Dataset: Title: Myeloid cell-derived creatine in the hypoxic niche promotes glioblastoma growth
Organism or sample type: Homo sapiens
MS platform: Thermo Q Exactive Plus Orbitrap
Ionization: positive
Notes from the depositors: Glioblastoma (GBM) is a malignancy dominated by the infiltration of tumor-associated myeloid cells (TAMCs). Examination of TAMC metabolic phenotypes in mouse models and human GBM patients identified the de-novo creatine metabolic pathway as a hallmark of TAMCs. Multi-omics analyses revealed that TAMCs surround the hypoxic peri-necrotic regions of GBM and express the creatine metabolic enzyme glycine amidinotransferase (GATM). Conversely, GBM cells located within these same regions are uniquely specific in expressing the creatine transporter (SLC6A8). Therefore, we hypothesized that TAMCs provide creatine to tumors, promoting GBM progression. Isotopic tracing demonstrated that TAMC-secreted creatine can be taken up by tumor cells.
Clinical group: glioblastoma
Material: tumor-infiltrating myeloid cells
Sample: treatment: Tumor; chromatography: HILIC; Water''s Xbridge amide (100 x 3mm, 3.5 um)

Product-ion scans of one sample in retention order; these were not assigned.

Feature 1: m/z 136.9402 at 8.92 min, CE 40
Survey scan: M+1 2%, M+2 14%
strong (>30%): 112.2619 73.2519 57.2802 85.7607 98.8402 85.7662 58.4476 72.4835 63.6678 55.5185

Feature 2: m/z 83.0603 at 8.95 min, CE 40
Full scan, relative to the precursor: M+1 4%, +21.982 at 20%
strong (>30%): 56.0496 69.7413 65.4721 75.4305 65.8976

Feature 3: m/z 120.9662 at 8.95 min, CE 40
strong (>30%): 118.7034 78.4992 68.3163 63.2740 50.3879

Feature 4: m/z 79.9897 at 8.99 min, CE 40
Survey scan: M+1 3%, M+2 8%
strong (>30%): 74.4464 70.3559

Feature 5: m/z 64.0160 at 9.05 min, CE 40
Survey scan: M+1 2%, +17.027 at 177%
strong (>30%): 60.9703

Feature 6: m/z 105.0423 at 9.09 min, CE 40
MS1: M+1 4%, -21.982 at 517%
strong (>30%): 64.0159 70.1044 101.6967 53.5242

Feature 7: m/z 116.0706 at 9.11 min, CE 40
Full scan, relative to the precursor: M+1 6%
strong (>30%): 70.0652
medium (5-30%): 116.0706

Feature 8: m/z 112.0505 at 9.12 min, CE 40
strong (>30%): 112.0505
medium (5-30%): 84.0808

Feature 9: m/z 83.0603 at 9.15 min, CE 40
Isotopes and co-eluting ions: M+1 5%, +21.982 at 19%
strong (>30%): 56.0496
medium (5-30%): 56.4420 64.1362 56.7996

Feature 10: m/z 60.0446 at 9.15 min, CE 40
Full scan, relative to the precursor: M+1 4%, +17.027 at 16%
strong (>30%): 60.0446 60.0640
medium (5-30%): 60.0577

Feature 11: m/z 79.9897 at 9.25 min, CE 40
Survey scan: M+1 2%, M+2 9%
strong (>30%): 78.4079 56.9524 61.3470 78.1109

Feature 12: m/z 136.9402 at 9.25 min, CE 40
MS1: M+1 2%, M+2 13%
strong (>30%): 113.9207 78.9559

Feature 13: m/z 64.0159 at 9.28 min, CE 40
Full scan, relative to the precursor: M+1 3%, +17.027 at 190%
strong (>30%): 50.5448 57.8104

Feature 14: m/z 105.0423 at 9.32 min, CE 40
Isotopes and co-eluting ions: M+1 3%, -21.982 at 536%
strong (>30%): 64.0157 75.9645 77.5177 59.1014 53.4200 50.3084

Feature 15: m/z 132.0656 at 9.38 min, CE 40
strong (>30%): 86.0964
medium (5-30%): 69.0700

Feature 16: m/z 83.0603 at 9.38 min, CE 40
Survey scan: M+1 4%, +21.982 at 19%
strong (>30%): 56.0497 77.4301
medium (5-30%): 59.2157 74.4456 79.8348 62.8631 67.2442

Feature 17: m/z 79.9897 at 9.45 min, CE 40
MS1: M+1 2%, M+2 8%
strong (>30%): 80.0491 79.6996

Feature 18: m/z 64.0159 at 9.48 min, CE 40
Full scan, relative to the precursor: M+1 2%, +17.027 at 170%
strong (>30%): 60.6662 60.3274 52.3672

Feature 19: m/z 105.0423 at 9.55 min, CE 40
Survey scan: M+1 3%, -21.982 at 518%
strong (>30%): 64.0159 68.1824 62.6654 85.8576 73.3144 59.3793 86.6538 50.7244 71.2817 51.7706

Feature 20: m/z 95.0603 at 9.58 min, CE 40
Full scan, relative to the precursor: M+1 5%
strong (>30%): 54.0341
medium (5-30%): 95.0602 79.9921

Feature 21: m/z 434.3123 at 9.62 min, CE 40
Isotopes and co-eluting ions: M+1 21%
strong (>30%): 59.0606

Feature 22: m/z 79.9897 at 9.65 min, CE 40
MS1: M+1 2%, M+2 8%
strong (>30%): 77.6340 52.8549 55.3321

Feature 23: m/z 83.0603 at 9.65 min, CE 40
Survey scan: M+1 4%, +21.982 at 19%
strong (>30%): 56.0496
medium (5-30%): 58.8039 55.1206 55.3967 63.0696

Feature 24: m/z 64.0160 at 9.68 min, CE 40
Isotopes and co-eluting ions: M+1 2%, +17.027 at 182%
strong (>30%): 51.6724 56.8314

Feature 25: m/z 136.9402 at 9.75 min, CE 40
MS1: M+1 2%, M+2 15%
strong (>30%): 92.4029 107.0811 133.3160 91.4290 111.3894 57.7985 71.5450

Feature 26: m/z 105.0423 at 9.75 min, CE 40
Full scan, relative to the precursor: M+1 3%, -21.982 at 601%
strong (>30%): 64.0157 69.7974 79.6934 92.4220 52.9492 62.2679

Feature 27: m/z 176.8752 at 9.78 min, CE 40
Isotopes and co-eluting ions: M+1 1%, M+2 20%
strong (>30%): 176.8752
medium (5-30%): 136.0617
weak (<5%): 164.5807 103.6367 118.7266 104.1820 111.5991 71.5258 84.0908 116.2969 79.3855 75.5452 104.5002 77.7697

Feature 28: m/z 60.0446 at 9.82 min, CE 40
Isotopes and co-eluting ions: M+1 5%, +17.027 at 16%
strong (>30%): 50.9269 52.3904 55.9828

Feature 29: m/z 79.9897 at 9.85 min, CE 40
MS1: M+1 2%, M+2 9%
strong (>30%): 52.5156

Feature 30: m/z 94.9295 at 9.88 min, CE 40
strong (>30%): 94.9295
medium (5-30%): 54.0340
weak (<5%): 73.4892 82.3656 61.1925 56.5830

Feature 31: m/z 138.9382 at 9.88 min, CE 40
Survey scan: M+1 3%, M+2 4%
strong (>30%): 94.9295
weak (<5%): 84.4940 120.0986 88.8308 69.1355 66.8001 69.9042 102.8383 62.5824 58.3276 61.4645 55.7929

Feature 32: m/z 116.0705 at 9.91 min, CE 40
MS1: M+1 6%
strong (>30%): 70.0652 116.0705

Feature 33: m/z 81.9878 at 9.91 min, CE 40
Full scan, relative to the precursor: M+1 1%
strong (>30%): 66.0618 78.5389

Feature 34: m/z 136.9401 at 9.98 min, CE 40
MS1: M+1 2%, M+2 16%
strong (>30%): 85.0876 60.1252

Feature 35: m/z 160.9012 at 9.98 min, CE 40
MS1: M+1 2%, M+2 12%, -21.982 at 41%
strong (>30%): 160.9013
medium (5-30%): 87.1013 134.1313
weak (<5%): 84.9671 51.9584

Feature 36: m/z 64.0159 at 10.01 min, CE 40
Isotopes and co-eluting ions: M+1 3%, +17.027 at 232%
strong (>30%): 51.4661 58.0183

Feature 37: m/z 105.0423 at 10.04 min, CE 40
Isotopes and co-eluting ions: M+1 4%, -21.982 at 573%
strong (>30%): 64.0158 87.5017 69.3188 68.6203 66.5675 55.7709 59.2215

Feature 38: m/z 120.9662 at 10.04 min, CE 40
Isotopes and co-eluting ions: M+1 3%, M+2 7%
strong (>30%): 60.4696 65.9175

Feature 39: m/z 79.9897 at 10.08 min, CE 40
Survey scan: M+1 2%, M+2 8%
strong (>30%): 58.1263 73.4844 57.4078

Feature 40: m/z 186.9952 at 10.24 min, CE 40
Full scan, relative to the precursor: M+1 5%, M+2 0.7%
strong (>30%): 104.9922
weak (<5%): 102.9312 165.4315 73.5683 57.1086 63.3651 51.6781

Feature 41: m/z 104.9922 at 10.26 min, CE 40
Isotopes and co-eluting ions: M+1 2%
strong (>30%): 64.0158 58.1999 84.0932 80.0584

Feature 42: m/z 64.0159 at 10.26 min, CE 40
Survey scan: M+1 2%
strong (>30%): 58.5239 52.3758 51.5410 55.7898

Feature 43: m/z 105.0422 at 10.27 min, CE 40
strong (>30%): 64.0160
medium (5-30%): 98.3816 54.2220 98.2988 52.4388 71.2498 67.5343 66.5524

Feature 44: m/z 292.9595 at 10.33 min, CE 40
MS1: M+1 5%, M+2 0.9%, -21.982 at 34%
strong (>30%): 128.9534

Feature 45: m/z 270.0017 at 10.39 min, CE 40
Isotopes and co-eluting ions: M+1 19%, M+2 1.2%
strong (>30%): 104.9922 105.9956

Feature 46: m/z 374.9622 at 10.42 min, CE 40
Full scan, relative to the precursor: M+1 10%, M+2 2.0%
strong (>30%): 128.9534

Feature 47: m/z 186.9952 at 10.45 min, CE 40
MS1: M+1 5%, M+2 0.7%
strong (>30%): 104.9923
weak (<5%): 157.4202 64.5226 68.8773

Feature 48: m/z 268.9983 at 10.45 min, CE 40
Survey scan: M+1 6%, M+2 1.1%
strong (>30%): 104.9922

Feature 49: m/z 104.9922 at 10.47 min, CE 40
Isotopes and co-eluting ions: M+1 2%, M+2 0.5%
strong (>30%): 64.0159 74.5443 61.6609

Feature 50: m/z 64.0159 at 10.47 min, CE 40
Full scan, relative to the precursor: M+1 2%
strong (>30%): 52.2070 55.3390 57.1592 53.5952 59.2305 53.8463 51.7546 61.5967 53.0853 56.0985 60.7046 51.4180 51.9329 60.9421

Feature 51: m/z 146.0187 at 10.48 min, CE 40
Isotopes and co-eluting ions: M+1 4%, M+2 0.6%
strong (>30%): 104.9923
medium (5-30%): 125.8757 107.4890 58.8129 133.9692 53.6544 64.3295 50.2620

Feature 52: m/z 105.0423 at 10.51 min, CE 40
strong (>30%): 64.0157 97.4622 52.2829 52.3775

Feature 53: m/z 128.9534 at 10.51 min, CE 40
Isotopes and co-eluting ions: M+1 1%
strong (>30%): 128.9534
medium (5-30%): 62.9818
weak (<5%): 117.3413 55.1931 69.5044 64.5868 63.4523 57.2876

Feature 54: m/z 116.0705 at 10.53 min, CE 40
strong (>30%): 70.0652
medium (5-30%): 116.0706

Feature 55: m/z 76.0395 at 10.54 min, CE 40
strong (>30%): 58.0653
medium (5-30%): 65.7993

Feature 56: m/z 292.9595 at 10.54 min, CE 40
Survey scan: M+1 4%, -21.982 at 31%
strong (>30%): 128.9534

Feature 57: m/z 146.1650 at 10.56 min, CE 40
strong (>30%): 104.9923
medium (5-30%): 98.4126 66.2231 55.0211 62.9924 63.8110 60.5117

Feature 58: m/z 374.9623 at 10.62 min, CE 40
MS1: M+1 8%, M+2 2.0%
strong (>30%): 128.9534

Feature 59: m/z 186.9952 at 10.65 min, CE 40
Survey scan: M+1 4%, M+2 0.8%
strong (>30%): 104.9922
weak (<5%): 153.3744 152.9986 130.1870 115.0498 53.8387 58.8090 50.8806 67.1725 50.7319

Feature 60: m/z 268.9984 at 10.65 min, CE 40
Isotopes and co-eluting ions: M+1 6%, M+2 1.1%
strong (>30%): 104.9922

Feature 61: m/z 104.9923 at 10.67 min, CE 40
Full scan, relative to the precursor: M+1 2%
strong (>30%): 64.0158 81.6928 76.7871 56.6544 102.3531 91.9562 53.6067 57.5429

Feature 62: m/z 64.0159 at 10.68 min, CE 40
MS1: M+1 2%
strong (>30%): 62.0767 56.4985 52.8084

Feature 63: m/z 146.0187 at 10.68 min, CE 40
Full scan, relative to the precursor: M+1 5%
strong (>30%): 104.9921
medium (5-30%): 103.5922 68.6086 54.9842

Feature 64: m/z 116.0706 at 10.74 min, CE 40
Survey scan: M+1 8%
strong (>30%): 70.0652 116.0705

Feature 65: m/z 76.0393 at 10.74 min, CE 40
strong (>30%): 58.0652
medium (5-30%): 76.0389 57.8740 72.5442

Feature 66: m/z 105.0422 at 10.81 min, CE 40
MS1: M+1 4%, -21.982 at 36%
strong (>30%): 64.0159 93.3842 92.3657 53.9938 79.1673 68.6141

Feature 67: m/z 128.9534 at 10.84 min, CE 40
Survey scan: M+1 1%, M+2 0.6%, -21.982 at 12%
strong (>30%): 128.9534
medium (5-30%): 62.9819
weak (<5%): 112.1121 109.9230

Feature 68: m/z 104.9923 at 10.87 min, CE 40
strong (>30%): 64.0159 80.8104 65.0790 65.6850 54.7125

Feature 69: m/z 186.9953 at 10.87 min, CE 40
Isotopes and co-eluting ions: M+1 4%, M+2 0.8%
strong (>30%): 104.9922
weak (<5%): 128.9530 75.8091 60.9702 52.8070 52.8044

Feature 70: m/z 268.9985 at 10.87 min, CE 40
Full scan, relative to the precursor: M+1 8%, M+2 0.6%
strong (>30%): 104.9922
weak (<5%): 128.9536 144.9268

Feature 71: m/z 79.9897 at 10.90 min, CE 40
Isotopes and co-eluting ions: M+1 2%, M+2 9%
strong (>30%): 60.0708 51.4570 64.2083 56.2940

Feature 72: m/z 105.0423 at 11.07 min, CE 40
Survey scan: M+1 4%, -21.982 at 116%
strong (>30%): 95.6920 95.2804 70.3964 86.6573 98.7458 61.0465 74.1582 93.8033 51.5257 57.0346 53.8956 59.3029

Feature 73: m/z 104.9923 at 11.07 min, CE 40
strong (>30%): 64.0157 87.3075 92.0245 69.7076 67.0295 51.2733

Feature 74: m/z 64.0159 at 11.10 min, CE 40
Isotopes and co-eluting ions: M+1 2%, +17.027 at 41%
strong (>30%): 58.4872 56.8753

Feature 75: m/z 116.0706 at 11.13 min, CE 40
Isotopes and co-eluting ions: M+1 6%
strong (>30%): 70.0652 116.0706

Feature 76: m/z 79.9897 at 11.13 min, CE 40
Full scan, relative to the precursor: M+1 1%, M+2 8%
strong (>30%): 56.4523 62.2684

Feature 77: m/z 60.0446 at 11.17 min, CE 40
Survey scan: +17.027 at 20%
strong (>30%): 56.0472 52.1771

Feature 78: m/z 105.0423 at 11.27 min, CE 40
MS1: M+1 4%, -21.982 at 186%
strong (>30%): 64.0157 74.8982

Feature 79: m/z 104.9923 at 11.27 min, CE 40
strong (>30%): 64.0158 102.1984 100.3857 73.2924
medium (5-30%): 54.2179 65.2680

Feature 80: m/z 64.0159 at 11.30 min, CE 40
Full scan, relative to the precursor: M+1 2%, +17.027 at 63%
strong (>30%): 51.2627 51.6768

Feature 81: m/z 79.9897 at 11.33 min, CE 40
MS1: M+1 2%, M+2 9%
strong (>30%): 61.3221 71.1842

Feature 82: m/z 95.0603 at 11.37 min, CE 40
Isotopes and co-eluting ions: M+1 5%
strong (>30%): 54.0342
medium (5-30%): 95.0603 91.8712

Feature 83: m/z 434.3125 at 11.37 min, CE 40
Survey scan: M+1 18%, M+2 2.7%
strong (>30%): 59.0606

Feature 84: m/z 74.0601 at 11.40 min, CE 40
strong (>30%): 58.0652

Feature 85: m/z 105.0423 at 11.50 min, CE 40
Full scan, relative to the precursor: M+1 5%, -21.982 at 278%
strong (>30%): 64.0159 96.3153 74.7285 71.7099

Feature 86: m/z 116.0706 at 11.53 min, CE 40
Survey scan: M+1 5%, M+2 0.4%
strong (>30%): 70.0652
medium (5-30%): 116.0706

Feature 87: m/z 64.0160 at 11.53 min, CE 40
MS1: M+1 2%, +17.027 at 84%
strong (>30%): 60.5840 58.7379 56.2204 57.5284 51.7893 59.0567 53.3636 52.1909 60.1495 51.0112 52.2246 50.3881 61.3712 57.2196

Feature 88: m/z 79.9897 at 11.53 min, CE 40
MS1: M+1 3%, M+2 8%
strong (>30%): 51.8205 70.8990 50.7776 55.9908 50.5577 52.9551

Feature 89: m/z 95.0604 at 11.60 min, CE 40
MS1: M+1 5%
strong (>30%): 54.0342
medium (5-30%): 95.0604
weak (<5%): 50.0511

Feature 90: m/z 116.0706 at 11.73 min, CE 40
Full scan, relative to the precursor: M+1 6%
strong (>30%): 70.0652
medium (5-30%): 116.0706

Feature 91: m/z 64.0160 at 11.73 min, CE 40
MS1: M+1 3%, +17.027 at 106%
strong (>30%): 56.7155 61.2565 54.2556
